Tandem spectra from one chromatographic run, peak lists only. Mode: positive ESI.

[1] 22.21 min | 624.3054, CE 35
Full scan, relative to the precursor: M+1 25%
231.058 (rel. int. 3)
259.151 (rel. int. 14)
282.176 (rel. int. 4)
294.193 (rel. int. 4)
295.222 (rel. int. 2)
312.258 (rel. int. 10)
330.198 (rel. int. 100)
440.217 (rel. int. 15)
605.411 (rel. int. 2)
606.239 (rel. int. 5)

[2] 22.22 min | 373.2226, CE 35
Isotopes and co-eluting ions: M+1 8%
119.098 (rel. int. 13)
133.134 (rel. int. 10)
193.157 (rel. int. 35)
211.120 (rel. int. 100)
326.957 (rel. int. 7)
355.225 (rel. int. 39)
357.161 (rel. int. 29)
358.081 (rel. int. 9)
364.253 (rel. int. 7)
366.266 (rel. int. 6)

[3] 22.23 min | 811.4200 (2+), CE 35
666.075 (rel. int. 11)
680.100 (rel. int. 46)
681.041 (rel. int. 7)
722.657 (rel. int. 9)
736.580 (rel. int. 100)
737.559 (rel. int. 14)
788.152 (rel. int. 17)
793.275 (rel. int. 8)
1164.521 (rel. int. 16)
1165.521 (rel. int. 8)

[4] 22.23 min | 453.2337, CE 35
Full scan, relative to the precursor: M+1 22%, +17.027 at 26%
163.064 (rel. int. 19)
275.064 (rel. int. 13)
289.177 (rel. int. 14)
291.023 (rel. int. 18)
306.970 (rel. int. 40)
392.854 (rel. int. 12)
406.795 (rel. int. 28)
409.366 (rel. int. 16)
434.250 (rel. int. 59)
435.278 (rel. int. 100)

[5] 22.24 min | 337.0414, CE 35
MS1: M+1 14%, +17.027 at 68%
123.011 (rel. int. 10)
197.059 (rel. int. 100)
213.068 (rel. int. 9)
214.258 (rel. int. 9)
215.037 (rel. int. 47)
263.024 (rel. int. 12)
277.043 (rel. int. 8)
301.097 (rel. int. 31)
319.128 (rel. int. 56)
320.973 (rel. int. 47)

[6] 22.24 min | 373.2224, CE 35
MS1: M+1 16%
119.108 (rel. int. 12)
133.048 (rel. int. 13)
175.197 (rel. int. 100)
193.116 (rel. int. 18)
211.159 (rel. int. 76)
313.163 (rel. int. 12)
327.129 (rel. int. 9)
340.999 (rel. int. 10)
355.249 (rel. int. 39)
357.121 (rel. int. 11)

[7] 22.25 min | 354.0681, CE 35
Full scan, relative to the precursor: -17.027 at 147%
294.176 (rel. int. 2)
321.363 (rel. int. 2)
322.093 (rel. int. 2)
326.041 (rel. int. 1)
335.211 (rel. int. 3)
336.068 (rel. int. 4)
336.949 (rel. int. 5)
337.991 (rel. int. 100)
339.020 (rel. int. 14)
340.013 (rel. int. 2)

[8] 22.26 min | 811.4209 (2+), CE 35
666.081 (rel. int. 19)
680.047 (rel. int. 72)
681.026 (rel. int. 19)
722.614 (rel. int. 20)
736.352 (rel. int. 100)
737.063 (rel. int. 95)
788.165 (rel. int. 30)
793.334 (rel. int. 15)
1164.538 (rel. int. 27)
1165.579 (rel. int. 21)

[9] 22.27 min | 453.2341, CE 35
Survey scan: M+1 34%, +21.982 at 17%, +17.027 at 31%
274.905 (rel. int. 20)
291.143 (rel. int. 28)
307.055 (rel. int. 34)
393.020 (rel. int. 34)
407.165 (rel. int. 51)
417.122 (rel. int. 23)
434.368 (rel. int. 53)
435.173 (rel. int. 100)
436.445 (rel. int. 16)
437.885 (rel. int. 21)

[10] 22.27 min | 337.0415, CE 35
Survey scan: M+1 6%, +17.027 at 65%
123.027 (rel. int. 11)
197.038 (rel. int. 100)
213.061 (rel. int. 10)
214.111 (rel. int. 7)
214.995 (rel. int. 37)
263.007 (rel. int. 10)
301.026 (rel. int. 25)
318.969 (rel. int. 66)
320.945 (rel. int. 64)
322.003 (rel. int. 8)

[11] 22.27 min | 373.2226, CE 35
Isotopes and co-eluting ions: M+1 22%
119.101 (rel. int. 15)
133.144 (rel. int. 8)
175.205 (rel. int. 100)
181.091 (rel. int. 1)
193.147 (rel. int. 16)
211.088 (rel. int. 69)
313.183 (rel. int. 2)
329.081 (rel. int. 3)
355.067 (rel. int. 17)
357.027 (rel. int. 4)

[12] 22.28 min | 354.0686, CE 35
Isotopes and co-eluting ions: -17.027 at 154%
294.009 (rel. int. 2)
294.943 (rel. int. 1)
310.093 (rel. int. 2)
317.317 (rel. int. 2)
335.311 (rel. int. 1)
336.081 (rel. int. 6)
337.874 (rel. int. 100)
338.978 (rel. int. 10)

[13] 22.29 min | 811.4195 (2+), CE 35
665.788 (rel. int. 12)
666.521 (rel. int. 15)
680.115 (rel. int. 74)
680.987 (rel. int. 16)
722.679 (rel. int. 21)
736.315 (rel. int. 93)
737.044 (rel. int. 100)
788.131 (rel. int. 32)
1164.566 (rel. int. 28)
1165.610 (rel. int. 13)

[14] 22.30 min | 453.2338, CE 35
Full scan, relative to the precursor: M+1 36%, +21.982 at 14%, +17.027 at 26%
163.088 (rel. int. 16)
289.245 (rel. int. 17)
291.165 (rel. int. 21)
306.880 (rel. int. 40)
407.072 (rel. int. 55)
409.063 (rel. int. 20)
423.072 (rel. int. 21)
434.962 (rel. int. 100)
436.686 (rel. int. 23)
438.075 (rel. int. 28)

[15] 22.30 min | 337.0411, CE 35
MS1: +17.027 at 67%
123.053 (rel. int. 5)
197.009 (rel. int. 20)
212.950 (rel. int. 4)
214.991 (rel. int. 9)
263.002 (rel. int. 4)
300.970 (rel. int. 7)
319.136 (rel. int. 16)
320.964 (rel. int. 100)
321.973 (rel. int. 13)
323.043 (rel. int. 5)

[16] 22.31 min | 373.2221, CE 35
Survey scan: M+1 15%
119.103 (rel. int. 14)
133.147 (rel. int. 13)
175.098 (rel. int. 100)
193.098 (rel. int. 19)
211.138 (rel. int. 74)
291.775 (rel. int. 2)
313.065 (rel. int. 4)
327.193 (rel. int. 3)
355.065 (rel. int. 24)
357.112 (rel. int. 6)

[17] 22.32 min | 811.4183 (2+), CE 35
665.886 (rel. int. 15)
680.141 (rel. int. 94)
681.082 (rel. int. 16)
722.690 (rel. int. 18)
736.336 (rel. int. 86)
737.016 (rel. int. 100)
788.170 (rel. int. 26)
793.442 (rel. int. 18)
1164.514 (rel. int. 25)
1165.537 (rel. int. 19)

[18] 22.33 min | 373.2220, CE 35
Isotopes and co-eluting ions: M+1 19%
133.027 (rel. int. 11)
175.081 (rel. int. 95)
193.208 (rel. int. 18)
211.114 (rel. int. 100)
313.081 (rel. int. 11)
327.113 (rel. int. 13)
329.053 (rel. int. 7)
340.998 (rel. int. 9)
355.108 (rel. int. 52)
357.095 (rel. int. 18)

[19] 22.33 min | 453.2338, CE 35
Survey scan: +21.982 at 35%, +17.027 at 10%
163.183 (rel. int. 16)
291.073 (rel. int. 48)
306.887 (rel. int. 32)
362.941 (rel. int. 23)
397.063 (rel. int. 19)
406.971 (rel. int. 37)
425.170 (rel. int. 17)
434.236 (rel. int. 15)
435.082 (rel. int. 100)
437.529 (rel. int. 16)

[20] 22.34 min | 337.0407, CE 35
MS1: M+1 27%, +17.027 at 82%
123.080 (rel. int. 5)
197.136 (rel. int. 12)
214.826 (rel. int. 7)
253.102 (rel. int. 4)
301.202 (rel. int. 4)
317.982 (rel. int. 3)
319.031 (rel. int. 15)
321.001 (rel. int. 100)
322.050 (rel. int. 13)
323.037 (rel. int. 4)

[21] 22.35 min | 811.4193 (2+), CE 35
666.539 (rel. int. 7)
680.098 (rel. int. 46)
680.969 (rel. int. 9)
722.691 (rel. int. 12)
736.597 (rel. int. 100)
737.509 (rel. int. 18)
787.839 (rel. int. 11)
788.629 (rel. int. 14)
1164.565 (rel. int. 16)
1165.561 (rel. int. 10)

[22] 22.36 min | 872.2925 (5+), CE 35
511.832 (rel. int. 4)
520.175 (rel. int. 4)
576.893 (rel. int. 7)
801.916 (rel. int. 13)
830.318 (rel. int. 4)
965.966 (rel. int. 5)
1069.009 (rel. int. 100)
1070.218 (rel. int. 4)
1106.463 (rel. int. 7)
1152.633 (rel. int. 4)

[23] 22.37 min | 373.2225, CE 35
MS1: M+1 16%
119.106 (rel. int. 12)
133.148 (rel. int. 9)
193.144 (rel. int. 17)
211.121 (rel. int. 100)
313.087 (rel. int. 28)
325.044 (rel. int. 8)
327.097 (rel. int. 15)
341.038 (rel. int. 14)
355.171 (rel. int. 86)
357.077 (rel. int. 26)

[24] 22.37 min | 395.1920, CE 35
233.088 (rel. int. 16)
249.071 (rel. int. 26)
337.100 (rel. int. 16)
339.148 (rel. int. 35)
339.953 (rel. int. 21)
363.327 (rel. int. 14)
377.111 (rel. int. 42)
379.021 (rel. int. 77)
379.936 (rel. int. 100)
380.926 (rel. int. 33)

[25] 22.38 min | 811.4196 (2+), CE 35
666.076 (rel. int. 15)
680.145 (rel. int. 56)
681.047 (rel. int. 9)
722.633 (rel. int. 14)
736.581 (rel. int. 100)
737.523 (rel. int. 22)
787.848 (rel. int. 11)
788.643 (rel. int. 13)
1164.615 (rel. int. 17)
1165.605 (rel. int. 9)

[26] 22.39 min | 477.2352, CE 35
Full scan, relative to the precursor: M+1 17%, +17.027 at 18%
211.014 (rel. int. 8)
229.129 (rel. int. 7)
395.321 (rel. int. 8)
431.082 (rel. int. 12)
435.982 (rel. int. 7)
441.111 (rel. int. 30)
458.456 (rel. int. 28)
459.177 (rel. int. 100)
462.698 (rel. int. 9)
468.135 (rel. int. 11)

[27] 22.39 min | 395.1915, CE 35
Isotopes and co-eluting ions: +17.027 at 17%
236.093 (rel. int. 14)
310.966 (rel. int. 18)
337.251 (rel. int. 14)
339.123 (rel. int. 12)
363.196 (rel. int. 16)
367.098 (rel. int. 18)
377.235 (rel. int. 99)
378.885 (rel. int. 77)
380.020 (rel. int. 100)
380.916 (rel. int. 49)

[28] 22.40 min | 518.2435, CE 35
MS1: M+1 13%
217.201 (rel. int. 29)
235.194 (rel. int. 100)
284.064 (rel. int. 3)
355.982 (rel. int. 6)
388.869 (rel. int. 1)
396.863 (rel. int. 25)
454.065 (rel. int. 2)

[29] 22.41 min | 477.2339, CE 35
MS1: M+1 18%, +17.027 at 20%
175.214 (rel. int. 10)
193.134 (rel. int. 10)
211.156 (rel. int. 29)
229.028 (rel. int. 22)
422.495 (rel. int. 6)
423.162 (rel. int. 22)
440.211 (rel. int. 15)
441.003 (rel. int. 75)
458.257 (rel. int. 53)
459.054 (rel. int. 100)

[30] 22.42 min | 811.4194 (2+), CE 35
666.063 (rel. int. 12)
680.095 (rel. int. 47)
681.069 (rel. int. 13)
722.732 (rel. int. 15)
736.655 (rel. int. 100)
737.551 (rel. int. 18)
788.159 (rel. int. 19)
793.127 (rel. int. 9)
1164.544 (rel. int. 19)
1165.508 (rel. int. 11)

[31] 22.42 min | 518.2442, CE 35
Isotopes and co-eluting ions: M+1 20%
217.181 (rel. int. 27)
235.140 (rel. int. 100)
284.025 (rel. int. 3)
355.998 (rel. int. 6)
396.924 (rel. int. 26)
454.045 (rel. int. 2)

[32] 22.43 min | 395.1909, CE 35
311.097 (rel. int. 12)
311.967 (rel. int. 13)
337.055 (rel. int. 33)
339.108 (rel. int. 17)
351.432 (rel. int. 13)
367.440 (rel. int. 13)
377.097 (rel. int. 94)
378.853 (rel. int. 100)
379.963 (rel. int. 86)
380.933 (rel. int. 24)

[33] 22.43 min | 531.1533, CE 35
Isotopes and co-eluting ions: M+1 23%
343.123 (rel. int. 1)
385.076 (rel. int. 1)
445.255 (rel. int. 7)
469.161 (rel. int. 3)
487.149 (rel. int. 100)

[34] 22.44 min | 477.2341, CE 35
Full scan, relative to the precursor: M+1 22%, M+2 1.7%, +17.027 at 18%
193.163 (rel. int. 10)
211.118 (rel. int. 36)
228.948 (rel. int. 14)
315.174 (rel. int. 5)
397.107 (rel. int. 6)
423.204 (rel. int. 18)
431.181 (rel. int. 5)
440.875 (rel. int. 96)
458.195 (rel. int. 20)
459.000 (rel. int. 100)

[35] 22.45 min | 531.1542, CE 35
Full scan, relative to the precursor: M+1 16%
385.037 (rel. int. 1)
445.179 (rel. int. 8)
469.158 (rel. int. 3)
487.130 (rel. int. 100)

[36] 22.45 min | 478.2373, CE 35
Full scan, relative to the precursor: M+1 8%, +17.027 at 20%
250.983 (rel. int. 17)
298.082 (rel. int. 14)
316.176 (rel. int. 21)
396.714 (rel. int. 16)
424.389 (rel. int. 28)
442.414 (rel. int. 34)
443.255 (rel. int. 19)
454.228 (rel. int. 16)
460.027 (rel. int. 100)
460.730 (rel. int. 14)

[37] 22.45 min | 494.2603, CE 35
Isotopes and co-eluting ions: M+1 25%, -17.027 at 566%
312.256 (rel. int. 18)
318.019 (rel. int. 16)
330.105 (rel. int. 44)
332.344 (rel. int. 22)
419.212 (rel. int. 15)
458.346 (rel. int. 16)
462.236 (rel. int. 28)
476.114 (rel. int. 100)
477.210 (rel. int. 22)
478.436 (rel. int. 14)

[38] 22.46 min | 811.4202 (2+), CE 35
666.101 (rel. int. 11)
680.080 (rel. int. 51)
680.991 (rel. int. 9)
722.690 (rel. int. 14)
736.611 (rel. int. 100)
737.478 (rel. int. 21)
788.621 (rel. int. 12)
793.214 (rel. int. 10)
1164.534 (rel. int. 17)
1165.594 (rel. int. 10)

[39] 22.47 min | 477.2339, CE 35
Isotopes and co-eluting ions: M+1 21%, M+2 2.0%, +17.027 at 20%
175.219 (rel. int. 7)
193.152 (rel. int. 13)
211.215 (rel. int. 36)
229.099 (rel. int. 14)
315.147 (rel. int. 7)
423.183 (rel. int. 23)
440.858 (rel. int. 75)
441.528 (rel. int. 4)
458.262 (rel. int. 7)
459.069 (rel. int. 100)

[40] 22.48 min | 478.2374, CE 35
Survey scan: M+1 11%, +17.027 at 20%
200.191 (rel. int. 11)
305.243 (rel. int. 10)
424.432 (rel. int. 11)
438.398 (rel. int. 11)
442.113 (rel. int. 42)
443.161 (rel. int. 28)
459.468 (rel. int. 39)
460.199 (rel. int. 100)
461.159 (rel. int. 14)
468.796 (rel. int. 17)

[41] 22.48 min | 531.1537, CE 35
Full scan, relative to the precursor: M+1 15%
385.140 (rel. int. 1)
445.135 (rel. int. 8)
469.221 (rel. int. 3)
487.099 (rel. int. 100)

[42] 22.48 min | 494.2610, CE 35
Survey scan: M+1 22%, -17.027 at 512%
331.145 (rel. int. 18)
332.253 (rel. int. 15)
388.127 (rel. int. 12)
407.096 (rel. int. 15)
424.374 (rel. int. 14)
444.296 (rel. int. 18)
448.157 (rel. int. 22)
458.279 (rel. int. 28)
462.176 (rel. int. 91)
476.104 (rel. int. 100)

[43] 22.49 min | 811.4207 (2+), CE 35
666.074 (rel. int. 16)
680.082 (rel. int. 81)
722.615 (rel. int. 20)
736.388 (rel. int. 100)
737.064 (rel. int. 92)
788.130 (rel. int. 28)
793.353 (rel. int. 16)
1065.515 (rel. int. 13)
1164.579 (rel. int. 25)
1165.556 (rel. int. 17)

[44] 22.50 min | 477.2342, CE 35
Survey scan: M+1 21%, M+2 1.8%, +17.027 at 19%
193.102 (rel. int. 8)
211.178 (rel. int. 19)
229.018 (rel. int. 15)
230.949 (rel. int. 4)
315.317 (rel. int. 3)
423.052 (rel. int. 20)
440.525 (rel. int. 25)
441.172 (rel. int. 40)
458.362 (rel. int. 11)
459.045 (rel. int. 100)

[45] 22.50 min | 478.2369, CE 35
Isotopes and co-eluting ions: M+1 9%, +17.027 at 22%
388.908 (rel. int. 10)
392.088 (rel. int. 7)
406.322 (rel. int. 7)
441.519 (rel. int. 17)
442.143 (rel. int. 24)
443.034 (rel. int. 13)
453.980 (rel. int. 10)
459.440 (rel. int. 22)
460.109 (rel. int. 100)
460.925 (rel. int. 8)

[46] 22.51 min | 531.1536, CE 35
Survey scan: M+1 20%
385.057 (rel. int. 1)
445.198 (rel. int. 9)
469.211 (rel. int. 3)
487.069 (rel. int. 100)
513.144 (rel. int. 1)

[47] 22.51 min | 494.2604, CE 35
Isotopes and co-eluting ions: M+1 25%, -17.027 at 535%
331.250 (rel. int. 22)
332.388 (rel. int. 17)
355.933 (rel. int. 14)
434.116 (rel. int. 14)
444.178 (rel. int. 22)
448.050 (rel. int. 24)
457.934 (rel. int. 16)
462.204 (rel. int. 92)
476.257 (rel. int. 100)
484.721 (rel. int. 18)

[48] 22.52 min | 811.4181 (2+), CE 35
666.132 (rel. int. 13)
679.860 (rel. int. 25)
680.545 (rel. int. 24)
722.588 (rel. int. 12)
736.619 (rel. int. 100)
737.533 (rel. int. 17)
788.118 (rel. int. 16)
793.237 (rel. int. 7)
1164.569 (rel. int. 16)
1165.551 (rel. int. 10)

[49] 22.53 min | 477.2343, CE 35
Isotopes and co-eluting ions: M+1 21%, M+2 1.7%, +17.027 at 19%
175.203 (rel. int. 7)
193.147 (rel. int. 9)
211.087 (rel. int. 35)
228.968 (rel. int. 13)
231.050 (rel. int. 4)
423.287 (rel. int. 18)
440.137 (rel. int. 9)
440.905 (rel. int. 75)
458.088 (rel. int. 8)
458.905 (rel. int. 100)

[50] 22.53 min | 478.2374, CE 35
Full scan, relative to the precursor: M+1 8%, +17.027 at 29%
338.285 (rel. int. 12)
411.051 (rel. int. 14)
425.485 (rel. int. 12)
432.262 (rel. int. 12)
434.217 (rel. int. 17)
442.281 (rel. int. 24)
451.351 (rel. int. 16)
459.439 (rel. int. 23)
460.159 (rel. int. 100)
461.147 (rel. int. 20)

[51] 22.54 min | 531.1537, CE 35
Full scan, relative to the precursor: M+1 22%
385.049 (rel. int. 1)
445.148 (rel. int. 9)
469.127 (rel. int. 3)
487.067 (rel. int. 100)
513.243 (rel. int. 2)

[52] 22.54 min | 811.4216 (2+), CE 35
680.133 (rel. int. 46)
681.020 (rel. int. 10)
722.616 (rel. int. 15)
736.604 (rel. int. 100)
737.544 (rel. int. 14)
787.865 (rel. int. 10)
788.607 (rel. int. 13)
793.228 (rel. int. 9)
1164.540 (rel. int. 18)
1165.580 (rel. int. 9)

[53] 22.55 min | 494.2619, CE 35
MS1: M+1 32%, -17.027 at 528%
269.098 (rel. int. 22)
331.229 (rel. int. 18)
440.386 (rel. int. 11)
444.171 (rel. int. 23)
448.102 (rel. int. 18)
458.065 (rel. int. 20)
461.420 (rel. int. 11)
462.182 (rel. int. 100)
476.087 (rel. int. 75)
484.535 (rel. int. 14)

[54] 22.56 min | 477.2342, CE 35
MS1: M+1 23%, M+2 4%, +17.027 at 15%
211.249 (rel. int. 18)
228.991 (rel. int. 11)
391.038 (rel. int. 12)
423.270 (rel. int. 17)
431.228 (rel. int. 13)
440.475 (rel. int. 42)
441.230 (rel. int. 35)
458.417 (rel. int. 34)
459.100 (rel. int. 100)
467.877 (rel. int. 18)

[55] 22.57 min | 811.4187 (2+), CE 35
680.093 (rel. int. 46)
680.958 (rel. int. 12)
722.654 (rel. int. 13)
736.583 (rel. int. 100)
737.611 (rel. int. 22)
788.170 (rel. int. 17)
793.193 (rel. int. 8)
1065.486 (rel. int. 8)
1164.572 (rel. int. 15)
1165.563 (rel. int. 11)

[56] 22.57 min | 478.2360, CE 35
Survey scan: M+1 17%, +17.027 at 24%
347.131 (rel. int. 19)
418.384 (rel. int. 26)
431.849 (rel. int. 20)
442.257 (rel. int. 46)
443.031 (rel. int. 31)
450.092 (rel. int. 14)
460.045 (rel. int. 100)
461.077 (rel. int. 23)
463.073 (rel. int. 16)
469.095 (rel. int. 23)

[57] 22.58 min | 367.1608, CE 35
231.019 (rel. int. 26)
309.053 (rel. int. 10)
321.043 (rel. int. 17)
331.297 (rel. int. 14)
339.201 (rel. int. 13)
348.422 (rel. int. 20)
349.080 (rel. int. 100)
350.020 (rel. int. 11)
350.912 (rel. int. 12)
358.322 (rel. int. 12)

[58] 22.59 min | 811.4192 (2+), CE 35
680.136 (rel. int. 49)
681.046 (rel. int. 8)
722.598 (rel. int. 11)
736.616 (rel. int. 100)
737.556 (rel. int. 16)
787.842 (rel. int. 10)
788.603 (rel. int. 13)
793.211 (rel. int. 8)
1164.568 (rel. int. 17)
1165.518 (rel. int. 11)

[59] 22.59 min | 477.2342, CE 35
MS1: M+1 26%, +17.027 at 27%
315.225 (rel. int. 14)
391.098 (rel. int. 20)
431.069 (rel. int. 28)
433.113 (rel. int. 18)
441.079 (rel. int. 19)
445.253 (rel. int. 12)
449.520 (rel. int. 10)
458.458 (rel. int. 24)
459.139 (rel. int. 100)
461.506 (rel. int. 10)

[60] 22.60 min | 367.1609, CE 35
231.145 (rel. int. 18)
307.058 (rel. int. 20)
320.989 (rel. int. 9)
322.363 (rel. int. 7)
331.230 (rel. int. 8)
339.165 (rel. int. 9)
349.006 (rel. int. 100)
350.099 (rel. int. 7)
351.034 (rel. int. 11)
358.066 (rel. int. 13)

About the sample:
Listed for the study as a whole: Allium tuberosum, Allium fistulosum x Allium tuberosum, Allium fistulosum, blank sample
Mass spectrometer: LTQ-FT (Thermo Fisher Scientific)
Run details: organism: Allium tuberosum; tissue: leaf; cultivar: Kinumidori
Data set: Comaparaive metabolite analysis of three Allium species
